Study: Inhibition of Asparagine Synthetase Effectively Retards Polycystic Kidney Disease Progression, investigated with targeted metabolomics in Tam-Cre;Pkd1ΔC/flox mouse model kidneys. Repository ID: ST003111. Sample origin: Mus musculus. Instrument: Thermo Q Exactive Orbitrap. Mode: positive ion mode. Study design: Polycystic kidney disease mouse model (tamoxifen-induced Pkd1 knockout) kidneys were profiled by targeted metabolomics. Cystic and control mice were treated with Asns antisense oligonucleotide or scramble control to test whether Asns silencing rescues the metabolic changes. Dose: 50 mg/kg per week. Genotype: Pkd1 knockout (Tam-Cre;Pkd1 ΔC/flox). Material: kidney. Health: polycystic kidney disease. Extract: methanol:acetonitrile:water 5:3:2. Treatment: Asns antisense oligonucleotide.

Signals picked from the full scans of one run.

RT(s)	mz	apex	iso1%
53	203.103	9.0e4	-
53	195.032	9.0e4	-
53	261.058	1.3e5	-
53	286.092	8.9e4	-
53	534.327	6.9e4	-
54	90.008	7.4e4	-
54	99.512	1.4e6	-
54	110.522	7.9e4	-
54	188.055	1.6e5	-
54	126.972	1.8e5	-
54	210.037	9.6e4	-
55	173.980	1.1e5	-
55	90.008	9.4e4	-
55	170.045	1.3e5	-
56	133.105	8.3e5	6
56	185.983	1.6e5	-
56	168.013	7.9e4	-
56	190.988	2.4e5	-
56	214.004	1.4e5	-
56	142.966	1.2e5	-
56	154.050	1.1e5	-
56	100.040	7.7e4	-
57	153.066	7.6e5	-
57	170.982	1.3e5	-
57	110.522	9.1e4	-
57	176.038	1.3e5	-
59	90.008	8.8e4	-
59	132.105	7.8e4	-
60	269.088	1.2e5	-
60	262.038	9.9e4	-
62	162.058	1.7e5	-
62	90.008	1.0e5	-
62	464.081	9.6e4	-
62	302.172	1.4e5	26
62	203.139	8.0e4	-
62	173.078	7.9e4	-
63	469.106	1.6e5	20
63	612.128	8.3e4	-
63	215.139	8.0e4	-
63	110.522	1.0e5	-
63	100.011	6.3e5	-
63	218.139	2.6e5	-
64	655.170	1.2e5	32
64	262.165	9.8e4	-
64	328.088	7.4e4	-
64	154.050	1.8e5	-
64	186.956	8.7e5	-
64	153.066	1.2e6	7
65	217.118	2.3e5	-
65	184.060	5.5e5	9
65	221.092	9.1e4	-
66	232.980	1.3e5	-
67	298.115	1.0e5	-
67	186.956	1.0e6	-
67	215.048	4.5e5	-
67	190.017	2.9e5	-
68	111.020	1.3e6	-
68	90.526	1.0e6	-
69	102.034	2.9e5	-
69	83.536	7.3e4	-
69	110.020	1.3e6	-
70	110.522	1.2e5	-
70	131.082	7.2e4	-
70	99.014	3.1e5	-
70	79.018	2.2e5	-
71	111.020	1.3e6	-
71	234.947	1.3e5	-
71	73.532	1.0e5	-
73	99.014	2.7e5	-
75	91.006	1.4e5	-
76	90.009	1.3e5	-
76	68.994	8.9e4	-
76	143.040	8.5e4	-
76	154.967	7.1e4	-
77	81.521	4.0e5	-
78	99.014	3.2e5	-
78	367.150	1.2e5	22
79	87.081	2.4e5	-
79	101.096	1.4e5	-
80	87.004	2.2e5	-
80	90.009	1.3e5	-
81	186.956	1.5e6	-
81	176.972	8.4e5	-
81	100.510	8.1e5	-
81	171.993	7.3e5	-
81	119.086	5.8e5	-
81	161.970	6.9e4	-
81	108.518	1.1e5	-
81	99.056	7.3e4	-
81	84.081	1.8e5	-
81	176.013	1.2e5	-
81	283.263	1.0e5	22
82	99.014	3.1e5	-
82	158.003	5.0e5	6
83	145.050	3.1e5	-
83	110.522	1.1e5	-
83	297.082	1.7e5	-
84	141.959	7.6e5	4
84	90.009	1.2e5	-
84	110.522	9.8e4	-
84	182.985	8.5e5	-
84	82.537	5.5e5	-
84	159.969	3.6e5	-
85	120.081	9.1e5	-
85	125.986	9.5e4	-
85	99.014	3.2e5	-
85	101.509	1.1e5	-
85	70.013	1.4e5	-
86	99.531	1.6e5	-
86	223.064	1.0e5	-
86	266.884	1.8e5	-
86	121.084	8.2e4	-
86	186.956	1.5e6	-
86	176.972	9.4e5	-
86	130.008	8.5e4	-
87	303.071	1.2e5	-
87	110.522	1.1e5	-
88	111.020	1.3e6	2
88	148.977	4.6e5	-
89	99.044	7.2e4	-
89	91.028	6.9e4	-
89	121.065	4.3e5	-
89	100.014	1.3e5	-
91	99.014	3.0e5	-
91	90.009	1.2e5	-
92	255.376	1.5e5	-
92	110.522	1.2e5	-
92	119.528	9.2e4	-
92	217.003	7.3e4	-
93	110.020	1.1e6	-
93	186.956	1.5e6	-
93	130.967	4.4e5	-
93	261.891	7.3e4	-
94	176.972	9.0e5	-
94	171.993	6.7e5	-
94	236.939	1.8e5	-
94	254.949	9.1e4	-
94	90.526	9.0e5	-
94	99.014	2.7e5	-
95	182.985	7.6e5	-
95	90.008	1.1e5	-
95	113.528	9.1e4	-
95	96.961	6.9e4	-
96	111.020	1.3e6	-
96	159.962	1.1e5	-
97	99.014	2.3e5	-
97	292.376	3.1e5	-
97	90.008	9.8e4	-
97	291.378	9.4e4	-
97	158.958	7.7e4	-
98	111.020	1.2e6	-
99	99.512	1.7e6	-
99	110.522	1.2e5	-
99	128.951	7.9e4	-
99	186.956	1.6e6	5
99	114.972	3.1e5	-
99	176.972	9.6e5	-
100	99.512	1.7e6	-
100	156.966	2.7e5	-
100	275.889	3.2e5	-
100	159.965	1.5e5	-
100	282.910	7.4e4	-
101	200.972	2.1e5	-
101	90.009	1.1e5	-
101	110.522	9.9e4	-
101	303.884	6.3e5	-
101	99.014	2.8e5	-
101	184.961	1.2e5	-
101	227.103	8.6e4	-
102	204.967	1.9e5	-
102	194.118	2.5e5	-
102	301.888	7.8e4	-
102	297.144	1.1e6	14
102	158.027	2.6e5	-
103	217.105	1.5e5	-
103	210.112	8.2e4	-
103	199.988	6.1e5	-
103	261.798	1.6e5	49
103	220.118	1.6e6	10
103	203.139	1.2e5	-
103	279.091	7.0e4	-
103	384.115	2.9e5	-
103	247.167	2.3e5	-
103	357.705	2.0e5	-
103	242.100	2.0e5	-
103	233.150	9.3e4	-
103	513.517	7.7e4	-
104	399.229	2.6e5	-
104	365.192	2.0e5	-
104	279.134	1.5e5	-
104	178.123	1.5e5	-
104	318.191	1.3e5	-
104	340.641	1.2e5	-
104	173.078	1.0e5	-
104	243.183	1.5e5	-
104	257.606	1.2e5	-
104	441.546	1.1e5	49
104	248.095	1.7e5	-
104	110.522	1.1e5	-
104	551.212	7.6e4	-
104	376.124	5.7e5	15
104	165.055	4.9e5	-
104	359.097	3.2e5	-
104	183.065	2.9e5	-
104	381.079	2.5e5	-
104	294.820	2.0e5	-
104	256.850	1.5e5	-
104	360.213	8.5e4	-
104	261.650	7.7e4	-
104	412.009	7.5e4	-
105	364.708	4.2e5	31
105	243.134	3.4e5	-
105	280.166	2.1e5	-
105	427.722	1.6e5	-
105	228.069	1.4e5	-
105	148.958	9.4e4	-
105	149.956	7.0e5	-
105	382.077	6.3e5	18
105	217.104	3.2e5	-
105	273.144	2.4e5	-
105	195.123	2.2e5	-
105	710.078	1.9e5	-
105	362.229	1.2e5	-
105	279.083	1.2e5	-
105	413.142	6.6e5	-
105	247.129	5.1e5	13
105	305.087	4.0e5	-
105	215.091	3.0e5	-
105	363.657	2.5e5	-
105	255.084	2.0e5	-
105	327.069	1.1e5	-
105	155.070	1.1e5	-
105	226.137	8.9e4	-
105	794.579	8.0e4	-
105	129.055	7.7e4	-
106	485.917	6.4e5	70
106	304.175	3.0e5	-
106	314.092	2.2e5	-
106	253.118	1.1e5	-
106	280.129	8.7e4	-
106	348.176	8.0e4	-
106	256.175	6.3e5	-
106	196.060	5.7e5	-
106	487.921	4.8e5	-
106	304.150	4.8e5	-
106	299.161	3.3e5	-
106	284.207	2.9e5	-
106	121.029	2.4e5	-
106	223.108	2.2e5	-
106	517.226	1.9e5	-
106	110.522	1.8e5	-
106	295.165	1.6e5	-
106	276.158	1.2e6	-
106	201.147	9.3e5	-
106	176.074	6.3e5	-
106	275.110	4.5e5	-
106	330.082	4.3e5	-
106	237.123	3.4e5	-
106	267.134	3.0e5	-
106	268.082	3.0e5	-
106	253.128	2.3e5	-
106	146.060	2.2e5	-
106	324.155	1.8e5	-
106	332.182	1.8e5	-
106	294.861	1.8e5	-
106	318.166	1.6e5	-
106	227.983	1.2e5	-
106	275.160	1.1e5	-
106	521.609	1.1e5	-
106	603.511	9.2e4	-
106	417.234	8.0e4	-
106	261.144	1.2e6	12
106	281.113	9.5e5	16
106	306.168	6.3e5	-
106	178.134	4.4e5	-
106	159.092	3.8e5	-
106	316.175	1.5e5	-
106	186.112	7.9e4	-
106	607.322	7.7e4	-
107	251.139	1.2e6	-
107	206.048	7.7e5	-
107	255.134	4.6e5	-
107	179.070	3.4e5	-
107	229.118	3.4e5	-
107	197.081	2.4e5	-
107	262.165	2.3e5	-
107	274.111	2.2e5	-
107	390.139	2.1e5	-
107	313.139	1.5e5	-
107	338.135	1.1e5	-
107	241.105	1.0e5	-
107	204.123	9.4e4	-
107	286.140	9.0e4	-
107	295.129	9.3e5	15
107	175.126	8.6e5	-
107	664.325	7.8e5	-
107	197.128	5.3e5	-
107	100.076	4.4e5	-
107	319.137	4.3e5	-
107	314.181	3.8e5	-
107	435.129	3.8e5	-
107	511.153	3.2e5	-
107	287.160	3.2e5	-
107	236.095	2.8e5	-
107	356.960	2.7e5	-
107	326.087	2.4e5	-
107	357.968	1.9e5	-
107	281.150	1.6e5	-
107	204.033	1.4e5	-
107	285.004	1.4e5	-
107	280.048	1.2e5	-
107	183.065	1.2e5	-
107	200.092	1.1e5	-
107	202.053	7.3e4	-
107	251.049	1.3e6	-
107	265.155	1.3e6	-
107	305.077	1.2e6	-
107	328.103	1.0e6	-
107	327.201	9.8e5	-
107	152.071	8.2e5	-
107	282.145	2.7e5	-
107	180.102	2.7e5	-
107	350.085	2.1e5	-
107	99.081	1.9e5	-
107	165.055	1.8e5	-
107	332.218	1.2e5	-
107	302.207	1.1e5	-
107	157.086	1.1e5	-
107	141.091	1.1e5	-
107	90.008	1.1e5	-
107	348.070	8.0e4	-
107	360.202	7.2e4	-
107	239.139	1.3e6	-
107	349.183	1.1e6	-
107	263.139	9.7e5	17
107	358.207	4.6e5	-
107	346.176	3.6e5	-
107	151.039	3.5e5	-
107	481.179	3.2e5	-
107	363.162	2.9e5	-
107	157.084	2.2e5	-
107	312.165	2.1e5	-
107	135.102	2.0e5	-
107	248.113	2.0e5	-
107	317.121	1.9e5	-
107	211.058	1.9e5	-
107	346.197	1.9e5	-
107	250.074	1.8e5	-
107	443.250	1.8e5	-
107	230.102	1.6e5	-
107	306.137	1.6e5	-
107	234.079	1.6e5	-
107	187.096	1.1e5	-
107	522.100	9.3e4	-
107	235.108	7.9e4	-
108	195.076	1.5e6	10
108	377.146	9.9e5	-
108	227.128	9.6e5	-
108	393.209	8.1e5	-
108	217.097	6.8e5	-
108	371.228	6.7e5	-
108	302.150	6.3e5	-
108	406.207	4.5e5	-
108	411.162	3.5e5	-
108	120.045	2.9e5	-
108	182.081	2.9e5	-
108	266.139	2.7e5	-
108	262.111	2.5e5	-
108	217.122	2.4e5	-
108	327.141	1.6e5	-
108	425.239	1.5e5	-
108	191.107	1.5e5	-
108	147.044	1.5e5	-
108	203.128	1.3e5	-
108	358.113	1.1e5	-
108	334.222	9.1e4	-
108	417.175	8.3e4	-
108	389.181	8.3e4	-
108	278.106	8.3e4	-
108	209.081	8.0e4	-
108	167.070	7.7e4	-
108	274.201	7.1e4	-
108	209.117	6.3e5	-
108	415.254	5.8e5	-
108	437.236	5.5e5	-
108	338.087	4.4e5	-
108	402.233	4.2e5	-
108	185.081	3.4e5	-
108	428.189	3.3e5	-
108	283.165	3.1e5	-
108	417.118	2.9e5	-
108	380.182	2.8e5	-
108	410.105	2.8e5	-
108	407.189	2.0e5	-
108	356.098	1.6e5	-
108	316.223	9.9e4	-
108	173.117	7.3e4	-
108	237.087	7.1e4	-
108	211.097	7.1e4	-
108	476.307	1.6e6	-
